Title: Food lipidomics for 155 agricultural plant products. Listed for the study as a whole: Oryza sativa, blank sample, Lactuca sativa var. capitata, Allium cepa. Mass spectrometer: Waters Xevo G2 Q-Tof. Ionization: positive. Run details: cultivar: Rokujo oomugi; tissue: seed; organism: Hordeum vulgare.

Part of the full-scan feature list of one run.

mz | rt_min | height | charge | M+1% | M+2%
119.093 | 13.54 | 6.9e2 | - | - | -
187.130 | 13.54 | 5.9e2 | - | - | -
139.050 | 13.54 | 1.2e3 | - | - | -
241.146 | 13.54 | 1.2e3 | - | - | -
213.149 | 13.54 | 7.6e2 | - | - | -
253.178 | 13.54 | 6.9e2 | - | - | -
215.128 | 13.54 | 6.2e2 | - | - | -
188.956 | 13.55 | 1.5e3 | - | - | -
171.100 | 13.55 | 1.0e3 | - | - | -
185.082 | 13.55 | 8.2e2 | - | - | -
183.103 | 13.55 | 1.9e3 | - | - | -
391.282 | 13.55 | 1.0e3 | - | - | -
262.167 | 13.56 | 6.3e2 | - | - | -
246.133 | 13.57 | 9.6e2 | - | - | -
257.141 | 13.57 | 8.5e2 | - | - | -
170.131 | 13.57 | 1.5e3 | - | - | -
251.184 | 13.57 | 8.8e2 | - | - | -
225.111 | 13.57 | 8.7e2 | - | - | -
195.121 | 13.57 | 8.5e2 | - | - | -
245.142 | 13.57 | 7.9e2 | - | - | -
269.174 | 13.57 | 6.4e2 | - | - | -
267.153 | 13.58 | 1.3e3 | - | - | -
213.111 | 13.58 | 8.5e2 | - | - | -
318.184 | 13.58 | 6.2e2 | - | - | -
155.108 | 13.59 | 1.3e3 | - | - | -
246.169 | 13.59 | 8.9e2 | - | - | -
269.138 | 13.59 | 7.0e2 | - | - | -
251.127 | 13.59 | 9.4e2 | - | - | -
139.077 | 13.59 | 8.8e2 | - | - | -
288.180 | 13.59 | 7.0e2 | - | - | -
302.193 | 13.59 | 6.7e2 | - | - | -
115.076 | 13.60 | 7.7e2 | - | - | -
145.985 | 13.60 | 6.9e2 | - | - | -
213.145 | 13.60 | 6.8e2 | - | - | -
213.154 | 13.60 | 6.1e2 | - | - | -
251.191 | 13.60 | 6.1e2 | - | - | -
260.150 | 13.60 | 1.1e3 | - | - | -
225.116 | 13.60 | 1.1e3 | - | - | -
223.097 | 13.60 | 6.2e2 | - | - | -
145.988 | 13.60 | 6.1e2 | - | - | -
245.138 | 13.61 | 8.9e2 | - | - | -
271.186 | 13.61 | 8.0e2 | - | - | -
311.180 | 13.61 | 7.0e2 | - | - | -
253.181 | 13.61 | 6.3e2 | - | - | -
217.105 | 13.61 | 6.1e2 | - | - | -
215.126 | 13.61 | 5.9e2 | - | - | -
190.956 | 13.61 | 1.1e3 | - | - | -
255.124 | 13.61 | 8.5e2 | - | - | -
195.133 | 13.61 | 7.3e2 | - | - | -
246.174 | 13.61 | 6.6e2 | - | - | -
318.192 | 13.61 | 6.1e2 | - | - | -
262.164 | 13.62 | 1.0e3 | - | - | -
167.105 | 13.62 | 8.0e2 | - | - | -
129.103 | 13.62 | 6.8e2 | - | - | -
195.103 | 13.62 | 6.1e2 | - | - | -
209.119 | 13.63 | 1.1e3 | - | - | -
213.116 | 13.63 | 1.1e3 | - | - | -
187.089 | 13.63 | 6.7e2 | - | - | -
155.071 | 13.63 | 6.1e2 | - | - | -
109.102 | 13.63 | 5.8e2 | - | - | -
149.930 | 13.63 | 1.7e3 | - | - | -
181.124 | 13.63 | 6.5e2 | - | - | -
185.118 | 13.64 | 1.5e3 | - | - | -
288.183 | 13.64 | 9.9e2 | - | - | -
267.162 | 13.64 | 6.7e2 | - | - | -
105.956 | 13.64 | 6.7e2 | - | - | -
171.104 | 13.64 | 1.1e3 | - | - | -
267.118 | 13.64 | 8.3e2 | - | - | -
257.138 | 13.64 | 6.2e2 | - | - | -
246.167 | 13.65 | 1.1e3 | - | - | -
229.108 | 13.65 | 7.7e2 | - | - | -
223.133 | 13.65 | 5.8e2 | - | - | -
197.119 | 13.66 | 1.4e3 | - | - | -
102.088 | 13.66 | 8.6e2 | - | - | -
258.135 | 13.66 | 6.7e2 | - | - | -
217.113 | 13.66 | 6.2e2 | - | - | -
195.139 | 13.66 | 1.6e3 | - | - | -
237.156 | 13.66 | 8.7e2 | - | - | -
262.169 | 13.66 | 8.3e2 | - | - | -
195.126 | 13.66 | 7.5e2 | - | - | -
193.150 | 13.66 | 7.0e2 | - | - | -
193.127 | 13.66 | 6.5e2 | - | - | -
197.155 | 13.66 | 6.4e2 | - | - | -
179.109 | 13.67 | 9.9e2 | - | - | -
225.112 | 13.67 | 1.2e3 | - | - | -
279.156 | 13.67 | 1.0e3 | - | - | -
139.074 | 13.67 | 8.0e2 | - | - | -
171.146 | 13.68 | 8.5e2 | - | - | -
121.105 | 13.68 | 6.9e2 | - | - | -
129.103 | 13.69 | 8.8e2 | - | - | -
269.174 | 13.69 | 7.3e2 | - | - | -
139.050 | 13.69 | 1.1e3 | - | - | -
269.178 | 13.69 | 7.9e2 | - | - | -
127.075 | 13.69 | 6.2e2 | - | - | -
241.146 | 13.69 | 7.8e2 | - | - | -
228.137 | 13.70 | 7.3e2 | - | - | -
243.123 | 13.70 | 6.4e2 | - | - | -
235.137 | 13.70 | 9.4e2 | - | - | -
111.082 | 13.70 | 9.0e2 | - | - | -
182.193 | 13.70 | 8.3e2 | - | - | -
